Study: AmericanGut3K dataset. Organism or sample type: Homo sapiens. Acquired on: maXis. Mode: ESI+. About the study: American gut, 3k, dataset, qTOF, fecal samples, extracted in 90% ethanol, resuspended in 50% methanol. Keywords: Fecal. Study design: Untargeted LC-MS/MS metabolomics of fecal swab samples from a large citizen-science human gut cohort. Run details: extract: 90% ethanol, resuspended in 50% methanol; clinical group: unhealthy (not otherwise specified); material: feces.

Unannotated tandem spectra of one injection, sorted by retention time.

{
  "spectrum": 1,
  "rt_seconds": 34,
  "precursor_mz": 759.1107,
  "ions": [[757.2755, 5], [656.6071, 6], [644.3434, 9], [623.0359, 31], [622.0295, 100], [621.8973, 5], [601.9751, 6], [583.4240, 7], [582.0142, 5], [576.6300, 5], [558.1117, 6], [558.0405, 6], [540.0241, 11], [516.9669, 6], [477.9882, 7], [475.9879, 7], [449.7154, 7], [437.9226, 6], [421.2131, 6], [395.8521, 6], [351.9679, 5], [311.9396, 8], [310.0211, 5], [309.0461, 13], [247.9361, 6], [221.9385, 7], [207.0690, 7], [206.0043, 8], [182.9698, 6], [164.9176, 7], [140.0979, 6], [140.0732, 7], [138.0932, 39], [125.9927, 5], [121.0653, 14]]
}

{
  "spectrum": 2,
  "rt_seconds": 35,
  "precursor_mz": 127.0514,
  "ions": [[127.0500, 100], [121.9502, 6], [120.9841, 6], [117.9800, 6], [86.9637, 3], [85.9641, 10], [84.9587, 32]]
}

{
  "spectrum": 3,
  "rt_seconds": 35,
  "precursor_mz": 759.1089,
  "ions": [[750.8235, 8], [745.8000, 5], [739.9649, 6], [678.5510, 7], [677.3072, 8], [625.0353, 10], [623.8166, 7], [623.0270, 13], [622.9542, 5], [622.9252, 5], [622.0312, 100], [621.9818, 12], [621.8594, 8], [582.8931, 6], [570.9240, 6], [557.0313, 10], [549.8815, 5], [540.0085, 6], [528.9436, 5], [477.9886, 8], [442.7803, 6], [436.8335, 6], [436.0382, 6], [386.9647, 6], [331.9519, 5], [325.9317, 6], [289.9510, 8], [269.9426, 5], [267.9356, 5], [247.9957, 5], [243.9376, 5], [238.9764, 7], [186.9680, 10], [140.0620, 9], [138.0948, 50], [121.0661, 16]]
}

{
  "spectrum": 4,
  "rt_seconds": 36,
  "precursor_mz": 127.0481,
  "ions": [[127.0506, 100], [120.9829, 9], [114.9722, 5], [112.9458, 6], [102.9701, 4], [99.0036, 6], [85.9464, 4], [84.9608, 37], [84.8842, 4]]
}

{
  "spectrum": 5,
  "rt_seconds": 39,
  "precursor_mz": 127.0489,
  "ions": [[127.0499, 100], [110.0181, 10], [102.9473, 9], [85.9635, 5], [84.9598, 32], [84.0455, 12]]
}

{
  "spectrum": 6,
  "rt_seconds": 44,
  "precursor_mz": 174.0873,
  "ions": [[156.0123, 45], [155.0102, 60], [154.9669, 69], [147.1134, 48], [143.9946, 62], [132.9023, 52], [131.9661, 45], [131.9223, 100], [128.0712, 57], [126.0250, 71], [101.0427, 79], [99.0038, 40], [96.0203, 64], [87.0465, 55]]
}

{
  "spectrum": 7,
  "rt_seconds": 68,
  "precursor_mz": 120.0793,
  "ions": [[120.0793, 100], [103.0558, 24], [96.9947, 7]]
}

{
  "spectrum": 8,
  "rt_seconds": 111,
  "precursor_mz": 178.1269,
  "ions": [[159.0098, 30], [130.9945, 27], [130.0860, 25], [125.0263, 43], [119.0483, 100], [95.0879, 28], [92.0585, 31]]
}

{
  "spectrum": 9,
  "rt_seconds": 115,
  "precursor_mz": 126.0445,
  "ions": [[116.0015, 5], [115.0500, 4], [113.0598, 7], [102.9479, 5], [97.0665, 10], [88.0241, 6], [84.9593, 100], [84.9374, 7]]
}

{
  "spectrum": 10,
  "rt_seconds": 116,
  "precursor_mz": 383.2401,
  "ions": [[383.2431, 75], [381.1340, 9], [381.1039, 8], [381.0544, 9], [368.9923, 6], [365.1773, 8], [364.1368, 6], [349.0164, 7], [340.2242, 5], [339.1619, 5], [337.0209, 6], [331.2206, 7], [331.0391, 5], [323.1591, 9], [321.1679, 9], [308.1264, 7], [307.1829, 7], [295.2009, 10], [275.0752, 7], [254.1705, 19], [253.1641, 100], [245.0614, 7], [238.0855, 8], [222.1454, 9], [222.0728, 8], [208.1341, 7], [197.1223, 6], [193.0393, 6], [180.9081, 6], [170.1575, 12], [166.0990, 6], [161.1297, 6], [160.0620, 5], [150.0981, 9], [124.0472, 6], [112.0434, 8]]
}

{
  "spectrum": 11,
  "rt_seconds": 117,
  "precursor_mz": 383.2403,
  "ions": [[383.2376, 40], [381.1076, 3], [367.4554, 4], [352.0311, 3], [330.1089, 4], [321.1728, 3], [319.9901, 3], [316.8946, 4], [254.1643, 14], [253.1666, 100], [235.1543, 3], [223.1572, 5], [223.1032, 3], [222.1463, 5], [212.1189, 5], [198.0313, 4], [178.0894, 3], [152.1196, 4], [150.0980, 5], [135.0502, 5]]
}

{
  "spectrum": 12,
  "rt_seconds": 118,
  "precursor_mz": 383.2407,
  "ions": [[383.2397, 26], [254.1693, 10], [253.1667, 100], [223.1550, 7], [210.1411, 4], [179.1313, 4]]
}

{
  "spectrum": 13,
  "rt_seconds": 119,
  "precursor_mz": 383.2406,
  "ions": [[383.2423, 52], [255.1670, 3], [254.1702, 19], [253.1658, 100], [223.1520, 4], [208.1285, 3], [191.1274, 4]]
}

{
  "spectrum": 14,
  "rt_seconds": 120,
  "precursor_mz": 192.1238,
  "ions": [[192.1245, 67], [182.9961, 6], [179.1289, 9], [178.9665, 7], [168.9811, 9], [165.0392, 7], [149.9580, 12], [146.9344, 8], [146.0139, 8], [135.0410, 8], [132.0808, 15], [131.0818, 100], [128.9845, 8], [114.0827, 10]]
}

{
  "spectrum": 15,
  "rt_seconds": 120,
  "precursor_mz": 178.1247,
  "ions": [[178.1221, 100], [120.0555, 5], [119.0505, 13], [91.0540, 16]]
}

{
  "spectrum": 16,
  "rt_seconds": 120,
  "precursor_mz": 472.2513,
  "ions": [[428.9884, 12], [428.2576, 6], [410.2531, 6], [392.9785, 7], [389.1927, 6], [385.1070, 7], [383.7455, 8], [364.9032, 7], [360.1031, 5], [359.2688, 5], [348.1558, 8], [343.1720, 8], [326.1450, 7], [323.1856, 8], [317.0334, 9], [299.1885, 5], [281.1506, 8], [279.1168, 8], [275.0168, 6], [263.1465, 7], [256.8665, 5], [256.1563, 5], [255.0892, 7], [254.1608, 15], [253.1661, 100], [229.0354, 10], [195.0634, 6], [185.0793, 6], [165.0860, 8], [155.0892, 7], [140.1137, 6]]
}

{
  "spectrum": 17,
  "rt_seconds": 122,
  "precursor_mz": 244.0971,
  "ions": [[244.0953, 100], [235.0589, 5], [216.9284, 6], [216.1467, 8], [203.9798, 10], [203.9189, 8], [203.0695, 6], [202.1034, 7], [193.0035, 7], [192.0582, 8], [187.0435, 9], [175.0435, 6], [165.9701, 5], [157.0179, 7], [132.9696, 8], [125.0338, 10], [123.0428, 8], [98.0960, 7]]
}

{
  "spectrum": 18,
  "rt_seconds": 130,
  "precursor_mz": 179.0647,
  "ions": [[173.9783, 9], [159.0939, 14], [155.9741, 15], [146.0247, 12], [132.0058, 12], [119.0495, 100], [97.0660, 15], [91.0518, 24]]
}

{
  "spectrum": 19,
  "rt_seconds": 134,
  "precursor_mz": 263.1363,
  "ions": [[263.1375, 39], [261.2569, 3], [261.1316, 100], [247.2594, 3], [247.1283, 5], [245.9203, 3], [227.0865, 4], [208.0366, 3], [182.0855, 4], [157.0658, 3], [145.0485, 5], [143.9812, 5], [100.9928, 3], [100.0770, 4], [91.0567, 4], [81.0462, 6]]
}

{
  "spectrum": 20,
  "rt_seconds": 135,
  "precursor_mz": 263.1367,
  "ions": [[263.1365, 32], [261.1306, 100]]
}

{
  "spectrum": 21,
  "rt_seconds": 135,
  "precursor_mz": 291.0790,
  "ions": [[289.1318, 12], [289.0919, 100], [274.1386, 6], [271.1068, 7], [271.0566, 8], [249.0424, 6], [248.1037, 8], [246.1695, 7], [245.1103, 12], [233.1511, 5], [233.0633, 6], [232.0859, 8], [231.0806, 5], [223.9087, 6], [221.0726, 5], [212.0654, 5], [210.9781, 5], [199.1279, 7], [198.0336, 13], [197.1080, 6], [177.0424, 8], [176.9731, 7], [166.0898, 5], [152.0686, 16], [145.0182, 8], [140.9954, 7], [139.0372, 8], [130.0858, 9], [127.0044, 5], [119.0451, 6], [87.0450, 9], [82.0712, 10]]
}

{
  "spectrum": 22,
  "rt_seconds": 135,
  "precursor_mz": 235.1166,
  "ions": [[226.0500, 15], [221.0651, 14], [219.0905, 19], [218.0918, 100], [218.0615, 22], [212.8563, 10], [210.9526, 19], [207.0556, 13], [202.0004, 20], [199.0021, 15], [193.0339, 10], [171.0482, 24], [150.0633, 26], [149.1333, 13], [147.1211, 18], [133.0983, 24], [103.0374, 42], [87.0435, 13], [75.0408, 16]]
}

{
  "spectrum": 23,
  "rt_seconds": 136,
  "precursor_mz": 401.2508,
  "ions": [[401.2497, 100], [399.2406, 4], [397.9852, 3], [395.1441, 3], [381.1443, 3], [378.0039, 7], [377.0025, 6], [372.1401, 3], [362.0166, 3], [354.1852, 3], [352.0077, 3], [328.1270, 3], [314.1773, 5], [297.1690, 8], [296.1767, 17], [280.1200, 3], [265.1279, 3], [254.1587, 10], [253.1654, 88], [242.1309, 4], [223.1544, 5], [211.0555, 4], [210.1431, 7], [209.1437, 9], [208.1311, 3], [194.1472, 4], [193.1451, 3], [193.0376, 3], [180.1255, 3], [179.8273, 5], [179.1300, 9], [164.1207, 9], [138.0542, 4], [132.0804, 3]]
}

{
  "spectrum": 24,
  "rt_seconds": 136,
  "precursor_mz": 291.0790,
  "ions": [[291.0783, 52], [289.2008, 6], [289.1728, 12], [289.0901, 100], [275.1169, 9], [274.1388, 6], [268.9799, 7], [251.0555, 9], [247.1071, 6], [246.0596, 6], [245.1330, 5], [243.1514, 7], [231.1871, 7], [231.0803, 12], [219.0761, 8], [211.9749, 7], [208.0074, 5], [203.0596, 5], [196.0890, 6], [194.1509, 9], [179.0680, 5], [176.0748, 5], [169.1033, 5], [167.0828, 8], [137.0556, 7], [127.0284, 7], [124.0839, 7]]
}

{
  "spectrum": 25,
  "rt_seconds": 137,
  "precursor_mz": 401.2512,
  "ions": [[401.2511, 76], [297.1766, 8], [296.1733, 16], [254.1685, 19], [253.1655, 100], [223.1575, 8], [210.1530, 5], [179.1299, 5]]
}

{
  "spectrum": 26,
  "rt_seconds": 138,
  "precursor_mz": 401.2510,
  "ions": [[401.2504, 100], [296.1728, 12], [254.1703, 14], [253.1658, 67], [223.1566, 4], [209.1379, 2]]
}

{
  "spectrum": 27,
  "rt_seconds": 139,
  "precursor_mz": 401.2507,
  "ions": [[401.2501, 100], [399.2377, 2], [296.1744, 11], [254.1672, 15], [253.1660, 67], [235.1533, 3], [224.1646, 2], [223.1542, 10], [210.1493, 7], [209.1383, 5], [164.1184, 2]]
}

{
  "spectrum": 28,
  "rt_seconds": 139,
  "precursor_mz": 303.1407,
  "ions": [[303.1415, 100], [301.2481, 7], [301.2074, 5], [296.0002, 4], [293.9143, 5], [289.1304, 4], [286.0780, 4], [283.1181, 8], [283.0788, 8], [275.1408, 12], [270.0809, 4], [257.1403, 6], [257.0666, 7], [242.0991, 7], [235.9798, 7], [230.8710, 5], [228.0506, 5], [215.9861, 5], [212.0204, 5], [211.1250, 7], [202.0856, 7], [200.0729, 5], [199.1649, 7], [184.0771, 8], [183.1533, 5], [164.0281, 8], [158.1167, 6], [140.1084, 4], [121.0907, 9], [113.9639, 5]]
}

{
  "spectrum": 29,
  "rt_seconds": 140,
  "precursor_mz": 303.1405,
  "ions": [[303.1422, 100], [301.1666, 11], [288.1464, 7], [288.0192, 8], [286.1987, 7], [286.1270, 10], [285.2152, 10], [284.1072, 7], [280.0061, 6], [262.0136, 8], [259.0749, 6], [245.0176, 7], [244.0727, 6], [239.0470, 10], [235.1706, 6], [225.0974, 10], [214.1172, 8], [214.0831, 7], [212.0578, 10], [206.9994, 6], [183.0701, 6], [178.9413, 8], [174.9025, 6], [158.1165, 11], [144.9966, 8], [143.0916, 10], [123.1085, 7], [122.0113, 11], [121.0909, 6], [121.0646, 8], [120.9633, 7], [116.9953, 6], [116.0042, 8], [107.0753, 10], [107.0532, 9], [106.0647, 10]]
}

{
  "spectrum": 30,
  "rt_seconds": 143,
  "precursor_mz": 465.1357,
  "ions": [[465.1423, 100], [463.2139, 16], [463.1747, 9], [449.0993, 8], [445.1406, 8], [441.8394, 7], [435.0279, 8], [431.1050, 9], [426.9250, 11], [410.0135, 15], [407.0645, 16], [395.1340, 9], [388.8427, 9], [384.1172, 8], [376.9901, 8], [374.1516, 13], [337.1799, 12], [332.1578, 11], [319.1051, 8], [310.0525, 7], [307.1380, 9], [286.0890, 8], [273.0735, 10], [264.0860, 11], [258.1043, 10], [243.1211, 9], [234.1202, 8], [233.1184, 8], [221.1308, 8], [219.1233, 10], [193.0116, 7], [192.0671, 7], [173.0615, 11], [168.8780, 7], [133.0847, 11], [79.0570, 9]]
}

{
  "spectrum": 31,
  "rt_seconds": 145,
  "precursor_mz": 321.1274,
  "ions": [[321.1301, 46], [319.1350, 100], [303.1505, 3], [277.0997, 4], [261.1226, 8], [255.0860, 4], [226.0660, 4]]
}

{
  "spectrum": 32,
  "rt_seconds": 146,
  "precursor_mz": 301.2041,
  "ions": [[284.1778, 14], [283.1749, 100], [177.1115, 15], [133.0858, 32], [89.0598, 27]]
}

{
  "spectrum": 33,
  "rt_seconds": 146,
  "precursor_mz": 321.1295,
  "ions": [[319.1361, 100], [261.1303, 8]]
}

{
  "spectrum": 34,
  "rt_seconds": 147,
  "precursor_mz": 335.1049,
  "ions": [[335.1084, 45], [333.1141, 100], [320.0539, 4], [278.0982, 3], [277.1973, 3], [275.1111, 16], [266.0220, 3], [258.1683, 3], [251.0844, 6], [227.1753, 3], [225.0718, 4], [221.0677, 4], [219.9734, 5], [207.0564, 4], [204.0745, 3], [185.0832, 4], [177.0390, 4], [162.0881, 3], [161.0310, 3], [136.0760, 3], [124.1127, 4]]
}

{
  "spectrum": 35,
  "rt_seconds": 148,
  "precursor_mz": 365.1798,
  "ions": [[365.1782, 100], [363.1519, 12], [363.1202, 6], [358.0983, 5], [357.2317, 3], [350.1889, 3], [349.1757, 3], [347.1667, 38], [339.2303, 6], [337.1332, 6], [331.1078, 4], [322.0538, 6], [321.1657, 4], [321.1228, 9], [319.1547, 4], [317.1128, 3], [310.9492, 6], [304.1693, 3], [277.0840, 4], [273.1159, 5], [264.8743, 4], [247.1414, 3], [244.1004, 4], [233.0136, 4], [231.0613, 3], [231.0007, 4], [221.0308, 9], [215.0231, 3], [205.1591, 4], [189.0966, 3], [189.0477, 7], [178.0047, 5], [176.0965, 4], [167.0320, 4], [163.0435, 9], [102.0206, 4]]
}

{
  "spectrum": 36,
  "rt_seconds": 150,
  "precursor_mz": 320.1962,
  "ions": [[320.1921, 82], [318.1683, 21], [318.1380, 19], [302.1046, 28], [301.0611, 21], [300.1325, 28], [299.0086, 19], [277.1331, 27], [273.1064, 22], [270.1086, 21], [261.1288, 52], [258.1034, 17], [245.0113, 17], [240.0873, 19], [232.0735, 22], [231.0800, 18], [230.0941, 26], [225.1612, 100], [215.1098, 23], [210.1432, 21], [203.0788, 18], [197.1604, 20], [195.1114, 22], [194.9484, 29], [189.0714, 25], [188.0596, 22], [180.1418, 17], [168.0610, 24], [167.0833, 22], [162.0524, 20], [150.1000, 22], [130.0731, 25], [113.0360, 22], [85.0851, 20], [84.0754, 17], [81.0344, 22]]
}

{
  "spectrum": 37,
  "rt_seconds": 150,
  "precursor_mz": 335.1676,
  "ions": [[335.1663, 100], [333.1271, 17], [333.0951, 8], [319.1947, 7], [318.1834, 13], [318.1270, 12], [305.1660, 9], [304.1420, 9], [303.1428, 46], [297.1250, 8], [290.1050, 9], [276.0901, 11], [274.1113, 12], [262.1164, 7], [253.0948, 7], [247.1397, 8], [243.1398, 11], [238.0063, 10], [236.9756, 9], [236.1192, 10], [227.2002, 17], [222.9842, 9], [220.0615, 10], [214.0417, 8], [209.0109, 7], [196.0810, 12], [188.0906, 9], [185.1148, 18], [173.0820, 7], [173.0616, 9], [142.0847, 15], [140.9990, 10], [140.0934, 8], [138.0568, 9], [135.0884, 8], [134.9629, 9]]
}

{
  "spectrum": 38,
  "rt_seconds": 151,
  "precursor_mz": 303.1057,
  "ions": [[303.1078, 100], [301.1436, 18], [301.1156, 15], [285.1428, 13], [285.0865, 14], [284.1646, 19], [261.1242, 14], [261.0985, 28], [259.0975, 17], [257.1205, 17], [255.0907, 17], [247.0469, 16], [244.0936, 13], [243.0116, 16], [239.1116, 21], [237.1299, 15], [235.9454, 18], [230.0707, 19], [227.1941, 13], [212.9933, 13], [208.8783, 19], [207.8671, 13], [205.9548, 22], [205.0630, 19], [204.0979, 15], [198.1161, 21], [195.0782, 15], [188.9629, 22], [183.0790, 22], [176.0697, 13], [161.0991, 15], [155.0609, 12], [144.1011, 22], [141.0166, 15], [125.0726, 13], [123.0928, 17]]
}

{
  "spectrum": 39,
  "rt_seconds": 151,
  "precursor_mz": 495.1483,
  "ions": [[495.1519, 100], [493.1920, 12], [476.2315, 9], [454.1508, 6], [440.4480, 9], [424.2568, 6], [413.1425, 11], [395.1515, 6], [377.2040, 8], [375.1946, 18], [369.0665, 7], [368.1783, 12], [349.1708, 6], [319.1535, 12], [319.0816, 15], [295.1326, 5], [285.0119, 7], [275.0684, 6], [268.1283, 6], [265.9377, 9], [240.0925, 7], [239.0359, 6], [230.1356, 8], [229.0523, 8], [222.1248, 7], [211.0464, 7], [199.1864, 8], [191.0331, 5], [186.0530, 6], [178.9794, 5], [175.1445, 7], [173.0926, 9], [168.9702, 11], [135.0802, 5]]
}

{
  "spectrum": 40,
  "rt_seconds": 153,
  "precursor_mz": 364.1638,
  "ions": [[364.1659, 100], [362.1237, 15], [345.0999, 15], [345.0799, 11], [323.1282, 12], [322.1652, 12], [320.1271, 9], [319.0202, 12], [313.0848, 12], [305.1573, 9], [288.0868, 9], [284.0537, 10], [282.0768, 11], [274.0853, 10], [270.1499, 22], [269.9248, 12], [267.0902, 9], [263.0591, 13], [251.1483, 12], [245.1300, 9], [231.0850, 10], [229.1187, 9], [223.1029, 11], [218.0483, 19], [207.0797, 13], [202.0356, 10], [198.0773, 9], [194.1421, 14], [181.0261, 11], [178.0902, 9], [172.0515, 10], [159.0731, 10], [135.0490, 18], [123.0434, 10], [120.0795, 9], [119.0850, 13]]
}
